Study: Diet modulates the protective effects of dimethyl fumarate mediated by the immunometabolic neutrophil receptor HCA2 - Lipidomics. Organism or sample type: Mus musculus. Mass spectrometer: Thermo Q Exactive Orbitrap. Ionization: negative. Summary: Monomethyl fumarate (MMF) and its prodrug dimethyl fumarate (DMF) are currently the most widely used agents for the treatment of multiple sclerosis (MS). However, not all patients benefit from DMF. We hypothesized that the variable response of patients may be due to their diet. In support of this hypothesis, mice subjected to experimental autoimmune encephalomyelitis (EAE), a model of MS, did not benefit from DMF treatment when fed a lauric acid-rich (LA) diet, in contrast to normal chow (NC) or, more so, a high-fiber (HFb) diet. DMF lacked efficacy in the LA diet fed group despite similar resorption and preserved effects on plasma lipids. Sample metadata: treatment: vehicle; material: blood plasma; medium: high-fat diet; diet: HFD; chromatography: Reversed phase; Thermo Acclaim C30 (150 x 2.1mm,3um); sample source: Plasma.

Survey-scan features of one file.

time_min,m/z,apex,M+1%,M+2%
10.02,900.500,3.8e5,-,-
10.02,938.535,2.5e5,49,-
10.02,1006.523,1.5e5,-,-
10.02,884.505,1.4e5,-,-
10.06,1084.528,2.4e5,-,-
10.06,1571.143,1.4e5,-,-
10.06,1152.517,1.1e5,-,-
10.06,405.189,7.7e4,-,-
10.12,948.556,7.4e5,54,-
10.12,1584.163,6.3e5,97,-
10.12,1588.158,5.0e5,88,-
10.12,762.567,4.8e5,42,-
10.12,1020.539,4.5e5,53,-
10.12,1016.543,4.2e5,57,-
10.12,1652.158,3.9e5,109,-
10.12,1580.164,3.3e5,-,-
10.12,1596.158,2.9e5,120,74
10.12,797.536,2.5e5,80,-
10.12,1724.131,2.1e5,-,-
10.12,1088.527,2.1e5,66,-
10.12,1559.136,2.1e5,-,-
10.12,1669.153,2.1e5,-,-
10.12,758.533,1.9e5,-,-
10.12,826.598,1.8e5,-,-
10.12,1722.134,1.7e5,-,-
10.12,1792.126,1.5e5,-,-
10.12,1582.172,1.5e5,-,-
10.12,1804.120,1.0e5,101,-
10.12,2529.721,8.9e4,-,-
10.12,1744.169,8.5e4,-,-
10.18,1626.172,6.1e5,102,-
10.18,974.573,6.1e5,65,-
10.18,1622.174,5.4e5,94,63
10.18,1610.184,4.7e5,94,-
10.18,1694.162,4.3e5,-,-
10.18,361.163,4.0e5,26,-
10.18,1648.188,3.5e5,116,-
10.18,1690.164,3.3e5,94,-
10.18,1042.561,3.0e5,60,-
10.18,1532.106,3.0e5,101,60
